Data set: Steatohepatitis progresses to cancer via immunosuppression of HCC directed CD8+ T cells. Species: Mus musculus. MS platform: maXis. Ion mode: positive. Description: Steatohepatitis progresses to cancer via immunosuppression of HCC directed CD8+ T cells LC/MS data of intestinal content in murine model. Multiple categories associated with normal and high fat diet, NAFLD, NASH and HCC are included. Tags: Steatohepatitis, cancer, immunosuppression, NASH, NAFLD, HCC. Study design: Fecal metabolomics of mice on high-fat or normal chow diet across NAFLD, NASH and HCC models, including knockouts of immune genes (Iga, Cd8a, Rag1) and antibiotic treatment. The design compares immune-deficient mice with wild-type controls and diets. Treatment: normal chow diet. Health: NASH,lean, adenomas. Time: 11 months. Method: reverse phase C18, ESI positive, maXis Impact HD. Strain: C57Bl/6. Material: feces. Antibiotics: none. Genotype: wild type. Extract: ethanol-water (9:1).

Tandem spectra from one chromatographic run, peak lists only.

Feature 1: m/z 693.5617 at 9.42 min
124.9974, int 2
184.0716, int 13
282.2838, int 4
284.1595, int 2
353.2623, int 3
365.2975, int 3
411.7846, int 2
415.3300, int 2
442.3800, int 3
549.5107, int 2
690.5435, int 11
691.4525, int 2
691.5510, int 4
693.5625, int 100

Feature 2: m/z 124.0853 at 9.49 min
115.9625, int 18
124.0847, int 100

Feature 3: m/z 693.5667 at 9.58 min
184.0729, int 22
185.0695, int 2
186.0724, int 2
261.1466, int 2
280.2614, int 3
353.2710, int 5
389.2096, int 2
516.0524, int 2
524.5034, int 2
674.6116, int 2
690.5386, int 5
691.3724, int 3
691.4592, int 6
693.5632, int 100

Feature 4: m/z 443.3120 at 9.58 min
147.1175, int 13
205.0265, int 7
210.9352, int 9
298.1196, int 8
320.1419, int 8
341.1823, int 11
371.2119, int 8
380.2449, int 8
424.7578, int 8
426.7565, int 7
440.8524, int 8
441.3012, int 8
441.3867, int 9
443.3088, int 100

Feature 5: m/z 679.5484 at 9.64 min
349.2690, int 66
350.2718, int 16
351.2284, int 7
353.2639, int 100
354.2664, int 10

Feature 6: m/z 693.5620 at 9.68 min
124.9993, int 2
184.0725, int 12
185.0695, int 2
350.3124, int 1
353.2610, int 2
367.1911, int 11
368.2048, int 2
549.5497, int 2
690.4416, int 2
690.5477, int 5
690.9127, int 1
691.4636, int 3
691.5445, int 4
693.5626, int 100

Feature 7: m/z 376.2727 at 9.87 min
83.0852, int 10
85.1023, int 5
95.0844, int 8
112.0268, int 6
130.9977, int 5
149.1333, int 5
247.2378, int 10
265.2514, int 37
266.2535, int 8
339.2181, int 47
339.2907, int 7
357.2284, int 10
357.2976, int 18
376.2716, int 100

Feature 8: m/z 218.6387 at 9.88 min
81.0694, int 13
110.1015, int 8
119.0001, int 5
130.9993, int 19
149.0104, int 35
161.0761, int 9
167.0198, int 17
185.0299, int 5
198.1297, int 11
207.1299, int 100
207.8108, int 5
208.1348, int 13
216.1356, int 9
217.1057, int 13

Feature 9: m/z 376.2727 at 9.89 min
95.8630, int 6
121.0630, int 15
135.1130, int 6
223.0522, int 8
265.2502, int 14
266.2482, int 9
321.2014, int 11
339.2177, int 29
339.2827, int 16
340.2856, int 6
357.2271, int 10
357.2938, int 17
358.2808, int 6
376.2731, int 100

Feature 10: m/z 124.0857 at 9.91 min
113.0011, int 11
115.9622, int 8
116.9717, int 8
124.0838, int 100

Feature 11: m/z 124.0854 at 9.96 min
79.0532, int 5
84.0535, int 5
105.0363, int 5
115.9622, int 5
116.9704, int 8
124.0844, int 100

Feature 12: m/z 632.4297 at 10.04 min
137.0599, int 4
198.0501, int 11
216.0607, int 100
217.0647, int 6
299.0688, int 4
536.4911, int 7
616.4634, int 5
632.4349, int 5

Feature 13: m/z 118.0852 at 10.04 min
98.9874, int 6
118.0871, int 100

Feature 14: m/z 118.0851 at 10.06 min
104.0157, int 6
118.0844, int 100

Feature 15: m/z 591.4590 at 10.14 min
293.2082, int 4
321.2371, int 3
431.1874, int 1
445.2027, int 1
446.2087, int 1
447.2221, int 1
459.2216, int 1
460.2235, int 2
461.2273, int 1
487.2467, int 1
505.2191, int 1
533.2561, int 3
534.2625, int 1
591.4593, int 100

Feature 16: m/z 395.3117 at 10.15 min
138.1250, int 5
165.9756, int 4
195.1234, int 3
225.1074, int 4
226.1460, int 4
235.1249, int 4
239.1183, int 4
331.2202, int 4
349.3370, int 5
363.2635, int 5
382.9575, int 5
383.8525, int 6
393.2354, int 4
395.3116, int 100

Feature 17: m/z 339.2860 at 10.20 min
112.9870, int 27
137.1353, int 28
149.1304, int 29
183.2057, int 25
205.0031, int 32
221.0762, int 29
227.0073, int 29
248.1284, int 42
280.2355, int 25
291.2848, int 42
298.2108, int 35
329.2171, int 34
331.0171, int 28
337.2737, int 100

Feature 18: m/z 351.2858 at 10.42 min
123.0791, int 6
124.9920, int 6
184.0757, int 13
210.9647, int 4
286.0174, int 4
290.1411, int 4
293.2104, int 6
298.1697, int 6
303.1868, int 3
331.2680, int 5
343.2832, int 4
349.1951, int 5
349.2723, int 32
351.2850, int 100

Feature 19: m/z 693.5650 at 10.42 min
135.1212, int 4
147.9992, int 2
184.0708, int 14
339.2663, int 2
351.2844, int 4
353.2664, int 4
357.2705, int 5
364.2687, int 2
476.2701, int 2
674.5196, int 2
690.5443, int 7
691.5217, int 2
691.5758, int 2
693.5652, int 100

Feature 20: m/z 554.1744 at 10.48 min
207.0301, int 20
223.0614, int 57
224.0623, int 19
225.0415, int 42
281.0498, int 11
285.0076, int 36
297.0829, int 17
299.0575, int 29
355.0694, int 48
356.0705, int 11
371.0981, int 100
372.0981, int 24
373.1022, int 18
552.5314, int 12

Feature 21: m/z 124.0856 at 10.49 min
115.9640, int 8
124.0862, int 100

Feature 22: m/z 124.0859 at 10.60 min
116.9685, int 2
124.0852, int 100

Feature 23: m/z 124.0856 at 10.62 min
116.9532, int 5
124.0865, int 100

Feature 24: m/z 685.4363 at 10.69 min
156.0829, int 3
157.0994, int 3
184.0772, int 3
313.2729, int 4
331.2435, int 3
331.2744, int 4
386.2545, int 4
403.7859, int 3
549.5537, int 3
566.9539, int 3
636.8830, int 5
682.6042, int 3
683.6993, int 3
685.4370, int 100

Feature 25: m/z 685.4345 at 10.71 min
114.0666, int 3
117.0944, int 3
135.1138, int 3
154.1647, int 3
172.9711, int 2
177.1574, int 2
184.0736, int 17
313.2729, int 11
331.2818, int 3
511.4863, int 3
636.3306, int 2
638.3060, int 3
647.1860, int 2
685.4352, int 100

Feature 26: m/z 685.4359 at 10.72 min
86.0916, int 3
108.0872, int 4
114.0637, int 3
144.0664, int 3
161.1347, int 3
184.0703, int 5
263.2396, int 4
313.2775, int 4
331.2720, int 3
420.6511, int 3
437.3140, int 3
680.1218, int 4
682.3482, int 4
685.4359, int 100

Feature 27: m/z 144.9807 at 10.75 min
85.0419, int 7
87.0414, int 7
105.0697, int 4
117.9575, int 10
117.9755, int 4
121.9645, int 51
123.9640, int 22
128.9573, int 10
129.0498, int 10
131.9605, int 32
133.9566, int 5
144.9799, int 100

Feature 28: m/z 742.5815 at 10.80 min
184.0718, int 100
185.0734, int 7
739.5610, int 5
740.5548, int 8
742.5741, int 27

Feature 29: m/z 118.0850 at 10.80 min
116.9663, int 3
117.9569, int 4
117.9757, int 5
118.0848, int 100

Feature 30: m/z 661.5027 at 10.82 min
337.2333, int 78
338.2361, int 10
347.2518, int 15
551.3377, int 3
661.4996, int 100

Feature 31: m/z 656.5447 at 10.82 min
81.0703, int 9
261.2232, int 12
279.2315, int 36
280.2337, int 12
297.2397, int 28
307.2640, int 9
315.2512, int 45
316.2554, int 7
325.2722, int 22
337.2322, int 100
347.2489, int 19
653.5984, int 15
654.5977, int 10
656.5377, int 8

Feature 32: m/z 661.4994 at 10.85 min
175.1331, int 9
184.0704, int 8
299.2547, int 11
337.2354, int 69
338.2368, int 11
347.2510, int 23
348.2561, int 7
383.1405, int 10
439.2027, int 8
440.2088, int 7
495.2570, int 10
551.3251, int 13
658.5547, int 10
661.4988, int 100

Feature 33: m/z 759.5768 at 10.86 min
184.0717, int 100
185.0717, int 7
756.5501, int 8
759.5740, int 18

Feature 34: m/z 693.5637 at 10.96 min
160.0711, int 2
184.0317, int 3
184.0723, int 8
186.0714, int 3
282.2778, int 3
308.2227, int 3
353.2719, int 3
355.2732, int 3
411.3376, int 2
654.5154, int 2
690.5872, int 3
691.5187, int 3
691.5558, int 3
693.5621, int 100

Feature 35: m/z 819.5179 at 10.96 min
184.0716, int 100
185.0737, int 6
337.2705, int 51
338.2760, int 12
385.2714, int 25
386.2790, int 6
555.5226, int 8
560.5101, int 4
754.5423, int 5
816.5855, int 19
817.5754, int 5

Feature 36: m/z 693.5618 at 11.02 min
109.0980, int 4
184.0699, int 16
282.2646, int 3
334.7774, int 3
353.2693, int 8
355.2523, int 2
360.7053, int 2
550.5320, int 3
635.3804, int 3
654.5146, int 3
690.5530, int 5
691.5116, int 3
691.9406, int 3
693.5626, int 100

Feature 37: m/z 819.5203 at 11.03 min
124.9971, int 7
184.0721, int 100
186.0742, int 6
282.2753, int 5
283.0162, int 5
337.2711, int 57
338.2786, int 12
385.2762, int 45
386.2776, int 10
555.5200, int 8
556.5344, int 6
560.4993, int 6
816.5781, int 15
817.5958, int 6

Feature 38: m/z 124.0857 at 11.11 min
123.0548, int 2
123.0860, int 9
123.9655, int 11
124.0370, int 31
124.0861, int 100

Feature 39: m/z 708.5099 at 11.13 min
184.0721, int 100
185.0739, int 6
439.2007, int 8
495.2672, int 15
551.3299, int 5
552.3318, int 5
607.3896, int 9
608.3947, int 6
663.4528, int 14
664.4585, int 9
705.5845, int 15
706.5416, int 22
708.5108, int 19

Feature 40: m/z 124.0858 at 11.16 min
116.9712, int 5
124.0855, int 100

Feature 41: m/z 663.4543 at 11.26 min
251.0441, int 8
327.0788, int 12
383.1405, int 31
384.1522, int 10
439.2016, int 38
440.2064, int 8
495.2677, int 77
496.2664, int 17
521.4794, int 7
551.3256, int 39
552.3362, int 19
607.3913, int 33
609.4002, int 7
663.4567, int 100

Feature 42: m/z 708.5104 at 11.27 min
184.0707, int 100
185.0764, int 10
383.1397, int 14
439.2028, int 24
495.2654, int 38
496.2671, int 13
551.3292, int 31
552.3361, int 12
607.3898, int 29
608.3968, int 11
663.4555, int 44
664.4542, int 18
706.5317, int 14
708.5125, int 66

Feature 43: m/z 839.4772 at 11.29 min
184.0709, int 21
295.1496, int 13
309.1648, int 3
337.2706, int 2
383.1603, int 3
385.2681, int 2
479.2613, int 7
505.2254, int 3
567.3118, int 6
575.5186, int 2
655.3432, int 3
751.4298, int 4
835.6044, int 4
839.4767, int 100

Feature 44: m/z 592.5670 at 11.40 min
121.1025, int 9
145.0864, int 6
280.2693, int 13
282.2782, int 10
294.1099, int 6
298.2701, int 8
310.3122, int 8
328.3292, int 6
342.2980, int 7
355.0683, int 8
589.5386, int 23
590.4112, int 9
590.4569, int 18
592.5666, int 100

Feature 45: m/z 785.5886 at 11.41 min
124.9993, int 5
146.9798, int 7
184.0712, int 100
185.0748, int 6
781.5576, int 10
782.5670, int 22
783.5759, int 8
785.5885, int 10

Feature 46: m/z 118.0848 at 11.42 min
117.1012, int 5
117.9329, int 6
117.9584, int 27
118.0850, int 100

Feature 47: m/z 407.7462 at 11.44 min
149.1394, int 16
184.0731, int 50
189.0044, int 19
203.0210, int 24
295.2416, int 16
298.1106, int 15
333.3554, int 16
334.1696, int 28
337.1666, int 100
337.2220, int 21
339.1608, int 26
340.1773, int 15
388.2235, int 21
407.7467, int 28

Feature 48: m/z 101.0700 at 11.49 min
76.9330, int 11
88.9980, int 5
98.0105, int 17
101.0678, int 100

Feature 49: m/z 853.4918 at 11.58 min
184.0679, int 2
207.0972, int 2
267.1183, int 2
295.1525, int 6
309.1653, int 7
383.1620, int 3
391.2052, int 2
397.1836, int 3
479.2672, int 4
493.2713, int 2
567.3105, int 2
581.3242, int 3
765.4265, int 2
853.4926, int 100

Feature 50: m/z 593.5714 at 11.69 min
102.0548, int 22
262.2523, int 51
264.2707, int 34
280.2625, int 79
282.2737, int 20
298.2750, int 51
299.2514, int 21
299.2749, int 18
338.3436, int 42
340.2848, int 35
590.4534, int 25
590.5449, int 81
591.5561, int 27
593.5688, int 100

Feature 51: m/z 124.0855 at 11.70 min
80.0489, int 4
124.0857, int 100

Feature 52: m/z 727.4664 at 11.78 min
184.0715, int 32
685.4355, int 100
686.4384, int 43
687.4454, int 9

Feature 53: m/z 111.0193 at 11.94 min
78.9963, int 19
88.0046, int 81
88.9637, int 9
89.9948, int 17
97.0090, int 100
100.0090, int 20
101.0098, int 9
106.0133, int 85
107.0112, int 25
109.0206, int 37

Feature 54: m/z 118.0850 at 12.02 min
117.9593, int 16
117.9824, int 10
118.0857, int 100
118.1200, int 11

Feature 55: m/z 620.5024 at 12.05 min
188.1042, int 4
202.1212, int 10
217.1427, int 3
261.2178, int 2
279.2347, int 2
307.2655, int 2
325.2727, int 4
560.4468, int 2
576.4402, int 7
604.4731, int 25
605.4742, int 8
606.4714, int 3
618.4891, int 2
620.5015, int 100

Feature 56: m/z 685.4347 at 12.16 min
94.0743, int 5
117.0885, int 6
175.1310, int 5
225.0383, int 6
247.2501, int 5
263.2533, int 5
266.9905, int 5
355.0700, int 8
359.0314, int 5
681.6387, int 5
682.5578, int 10
682.6011, int 4
683.4738, int 8
685.4344, int 100

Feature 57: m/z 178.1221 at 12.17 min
95.0612, int 11
119.0476, int 25
178.1232, int 100

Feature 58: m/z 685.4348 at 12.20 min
117.0893, int 13
137.1018, int 5
184.0714, int 11
204.1478, int 4
206.0199, int 4
250.2533, int 7
254.2487, int 4
264.2613, int 6
337.2531, int 4
339.2835, int 7
484.3505, int 5
682.5685, int 8
682.6229, int 6
685.4343, int 100

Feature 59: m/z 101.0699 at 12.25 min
99.0083, int 10
101.0699, int 100

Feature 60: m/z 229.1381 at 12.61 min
120.9366, int 10
129.9746, int 10
133.0451, int 12
162.0884, int 16
163.9520, int 12
229.1387, int 100
